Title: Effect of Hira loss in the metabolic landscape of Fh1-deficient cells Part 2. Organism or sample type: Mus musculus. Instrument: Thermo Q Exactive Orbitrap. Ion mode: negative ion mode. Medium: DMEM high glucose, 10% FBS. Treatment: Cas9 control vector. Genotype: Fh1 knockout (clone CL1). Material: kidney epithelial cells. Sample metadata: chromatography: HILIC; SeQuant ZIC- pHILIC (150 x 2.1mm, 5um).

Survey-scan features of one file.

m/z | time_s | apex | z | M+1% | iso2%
681.267 | 552 | 1.0e5 | - | - | -
292.017 | 552 | 8.5e4 | - | - | -
470.179 | 553 | 4.9e5 | 1 | 21 | -
400.132 | 553 | 3.5e5 | - | - | -
212.054 | 553 | 2.6e5 | - | - | -
238.010 | 553 | 2.4e5 | - | - | -
611.219 | 553 | 1.3e5 | - | - | -
378.137 | 553 | 1.2e5 | - | - | -
275.066 | 553 | 1.1e5 | - | - | -
132.050 | 553 | 9.7e4 | - | - | -
215.067 | 553 | 9.1e4 | - | - | -
101.024 | 554 | 1.2e6 | - | - | -
306.100 | 554 | 1.2e6 | 1 | 11 | -
258.982 | 554 | 7.8e5 | 1 | 7 | -
300.130 | 554 | 7.6e5 | 1 | 12 | -
74.025 | 554 | 7.2e5 | - | - | -
177.040 | 554 | 3.2e5 | - | - | -
74.531 | 554 | 2.5e5 | - | - | -
127.077 | 554 | 2.4e5 | - | - | -
540.227 | 554 | 2.3e5 | - | - | -
215.022 | 554 | 2.0e5 | - | - | -
261.067 | 554 | 1.8e5 | - | - | -
385.116 | 554 | 1.7e5 | - | - | -
272.087 | 554 | 1.6e5 | - | - | -
219.034 | 554 | 1.6e5 | - | - | -
185.118 | 554 | 1.3e5 | - | - | -
170.082 | 554 | 1.3e5 | - | - | -
223.029 | 554 | 1.3e5 | - | - | -
227.129 | 554 | 1.1e5 | - | - | -
277.086 | 554 | 1.1e5 | - | - | -
182.049 | 554 | 1.1e5 | - | - | -
209.067 | 554 | 1.1e5 | - | - | -
83.014 | 554 | 1.1e5 | - | - | -
72.009 | 556 | 9.4e5 | - | - | -
404.188 | 556 | 4.4e5 | 1 | 26 | -
375.115 | 556 | 3.9e5 | - | - | -
134.061 | 556 | 3.6e5 | - | - | -
75.009 | 556 | 2.7e5 | - | - | -
312.114 | 556 | 2.3e5 | - | - | -
322.096 | 556 | 1.8e5 | - | - | -
82.030 | 556 | 1.5e5 | - | - | -
245.095 | 556 | 1.3e5 | - | - | -
158.043 | 556 | 1.0e5 | - | - | -
119.048 | 557 | 3.9e5 | - | - | -
382.104 | 557 | 3.9e5 | - | - | -
118.057 | 557 | 3.1e5 | - | - | -
384.104 | 557 | 2.2e5 | - | - | -
118.015 | 557 | 2.1e5 | - | - | -
118.058 | 557 | 2.0e5 | - | - | -
342.134 | 557 | 1.6e5 | - | - | -
298.142 | 557 | 1.5e5 | - | - | -
173.045 | 557 | 1.4e5 | - | - | -
135.971 | 557 | 1.3e5 | - | - | -
160.062 | 557 | 1.2e5 | - | - | -
297.971 | 557 | 1.2e5 | - | - | -
194.977 | 557 | 1.2e5 | - | - | -
240.144 | 557 | 1.1e5 | - | - | -
125.061 | 557 | 9.8e4 | - | - | -
195.125 | 557 | 9.6e4 | - | - | -
440.165 | 557 | 8.9e4 | - | - | -
118.047 | 558 | 6.1e5 | - | - | -
195.060 | 558 | 3.7e5 | - | - | -
118.039 | 558 | 3.3e5 | - | - | -
305.104 | 558 | 3.3e5 | - | - | -
310.130 | 558 | 2.1e5 | - | - | -
368.156 | 558 | 1.9e5 | - | - | -
298.168 | 558 | 1.9e5 | - | - | -
195.064 | 558 | 1.8e5 | - | - | -
298.064 | 558 | 1.8e5 | - | - | -
201.077 | 558 | 1.5e5 | - | - | -
191.129 | 558 | 1.4e5 | - | - | -
118.059 | 558 | 1.2e5 | - | - | -
247.041 | 558 | 1.2e5 | - | - | -
298.253 | 558 | 9.6e4 | - | - | -
85.030 | 559 | 7.8e5 | - | - | -
280.104 | 559 | 7.6e5 | 1 | 13 | -
328.125 | 559 | 5.2e5 | - | - | -
139.007 | 559 | 2.6e5 | - | - | -
298.060 | 559 | 2.2e5 | - | - | -
78.919 | 559 | 2.0e5 | - | - | -
90.028 | 559 | 1.6e5 | - | - | -
227.093 | 559 | 1.5e5 | - | - | -
486.164 | 559 | 1.3e5 | - | - | -
195.066 | 559 | 1.3e5 | - | - | -
259.105 | 559 | 1.3e5 | - | - | -
153.072 | 559 | 1.3e5 | - | - | -
277.033 | 561 | 1.0e6 | 1 | 9 | -
87.009 | 561 | 8.4e5 | - | - | -
118.037 | 561 | 3.3e5 | - | - | -
118.066 | 561 | 2.0e5 | - | - | -
516.194 | 561 | 1.5e5 | - | - | -
125.024 | 561 | 1.4e5 | - | - | -
222.122 | 561 | 9.2e4 | - | - | -
375.154 | 562 | 7.9e5 | 1 | 14 | -
430.157 | 562 | 4.6e5 | - | - | -
244.119 | 562 | 2.4e5 | - | - | -
391.065 | 562 | 2.1e5 | - | - | -
360.123 | 562 | 2.0e5 | - | - | -
586.243 | 562 | 1.6e5 | - | - | -
80.917 | 562 | 1.5e5 | - | - | -
558.191 | 562 | 1.4e5 | - | - | -
119.071 | 562 | 1.1e5 | - | - | -
410.090 | 562 | 1.0e5 | - | - | -
239.115 | 562 | 9.6e4 | - | - | -
312.047 | 562 | 9.5e4 | - | - | -
181.061 | 562 | 8.8e4 | - | - | -
153.092 | 562 | 8.4e4 | - | - | -
71.014 | 563 | 1.1e6 | - | - | -
547.169 | 563 | 9.2e5 | 1 | 23 | -
188.093 | 563 | 3.8e5 | - | - | -
211.001 | 563 | 2.5e5 | - | - | -
546.173 | 563 | 2.5e5 | - | - | -
146.025 | 563 | 2.3e5 | - | - | -
195.042 | 563 | 2.3e5 | - | - | -
369.085 | 563 | 1.8e5 | - | - | -
354.073 | 563 | 1.4e5 | - | - | -
290.088 | 563 | 1.4e5 | - | - | -
265.148 | 563 | 1.3e5 | - | - | -
158.046 | 563 | 9.6e4 | - | - | -
397.116 | 563 | 9.3e4 | - | - | -
78.959 | 563 | 9.3e4 | - | - | -
119.035 | 564 | 1.2e6 | 1 | 7 | -
73.030 | 564 | 9.3e5 | - | - | -
379.065 | 564 | 6.7e5 | - | - | -
103.999 | 564 | 6.2e5 | - | - | -
72.993 | 564 | 1.6e5 | - | - | -
473.240 | 564 | 1.5e5 | - | - | -
349.072 | 564 | 1.2e5 | - | - | -
219.164 | 564 | 1.2e5 | - | - | -
525.219 | 564 | 9.8e4 | - | - | -
406.172 | 564 | 9.4e4 | - | - | -
310.115 | 566 | 7.4e5 | - | - | -
143.035 | 566 | 7.2e5 | - | - | -
265.048 | 566 | 2.8e5 | - | - | -
218.078 | 566 | 2.7e5 | - | - | -
95.014 | 566 | 1.9e5 | - | - | -
215.056 | 566 | 1.7e5 | - | - | -
604.206 | 566 | 1.1e5 | - | - | -
437.163 | 566 | 1.1e5 | - | - | -
456.105 | 566 | 9.9e4 | - | - | -
647.247 | 566 | 9.1e4 | - | - | -
346.127 | 566 | 8.7e4 | - | - | -
399.132 | 566 | 8.6e4 | - | - | -
131.035 | 567 | 5.4e5 | - | - | -
176.056 | 567 | 2.3e5 | - | - | -
374.113 | 567 | 1.5e5 | - | - | -
376.138 | 567 | 1.1e5 | - | - | -
465.198 | 567 | 9.5e4 | - | - | -
174.077 | 567 | 8.8e4 | - | - | -
335.096 | 568 | 1.1e6 | 1 | 24 | -
199.001 | 568 | 1.1e6 | - | - | -
194.049 | 568 | 3.9e5 | - | - | -
116.929 | 568 | 3.4e5 | - | - | -
166.975 | 568 | 3.3e5 | - | - | -
382.049 | 568 | 2.2e5 | - | - | -
278.981 | 568 | 2.0e5 | - | - | -
123.969 | 568 | 1.6e5 | - | - | -
334.082 | 568 | 1.1e5 | - | - | -
206.010 | 568 | 1.1e5 | - | - | -
529.170 | 568 | 8.9e4 | - | - | -
436.114 | 569 | 1.1e6 | 1 | 18 | -
73.030 | 569 | 9.7e5 | - | - | -
271.004 | 569 | 9.2e5 | - | - | -
433.114 | 569 | 8.5e5 | - | - | -
126.012 | 569 | 7.6e5 | - | - | -
84.009 | 569 | 5.6e5 | - | - | -
123.991 | 569 | 4.2e5 | - | - | -
472.118 | 569 | 3.2e5 | - | - | -
415.103 | 569 | 2.0e5 | - | - | -
528.107 | 569 | 1.8e5 | - | - | -
114.028 | 569 | 1.5e5 | - | - | -
431.092 | 569 | 1.4e5 | - | - | -
460.111 | 569 | 1.2e5 | - | - | -
225.062 | 569 | 1.1e5 | - | - | -
717.213 | 569 | 1.1e5 | - | - | -
218.010 | 569 | 8.6e4 | - | - | -
117.019 | 571 | 1.2e6 | - | - | -
88.040 | 571 | 9.5e5 | - | - | -
79.957 | 571 | 4.3e5 | - | - | -
324.016 | 571 | 2.8e5 | - | - | -
585.125 | 571 | 2.5e5 | - | - | -
378.098 | 571 | 1.7e5 | - | - | -
92.026 | 571 | 1.2e5 | - | - | -
710.140 | 571 | 9.9e4 | - | - | -
653.122 | 571 | 9.7e4 | - | - | -
94.981 | 572 | 1.2e6 | - | - | -
112.041 | 572 | 1.9e5 | - | - | -
521.034 | 572 | 1.7e5 | - | - | -
320.092 | 572 | 9.7e4 | - | - | -
646.049 | 572 | 9.3e4 | - | - | -
123.994 | 573 | 8.7e5 | - | - | -
130.062 | 573 | 7.0e5 | - | - | -
123.999 | 573 | 4.2e5 | - | - | -
756.157 | 573 | 3.0e5 | - | - | -
337.091 | 573 | 1.1e5 | - | - | -
159.103 | 573 | 9.1e4 | - | - | -
273.000 | 573 | 9.0e4 | - | - | -
305.075 | 574 | 8.6e5 | - | - | -
124.000 | 574 | 7.1e5 | - | - | -
624.067 | 574 | 5.7e5 | 1 | 20 | -
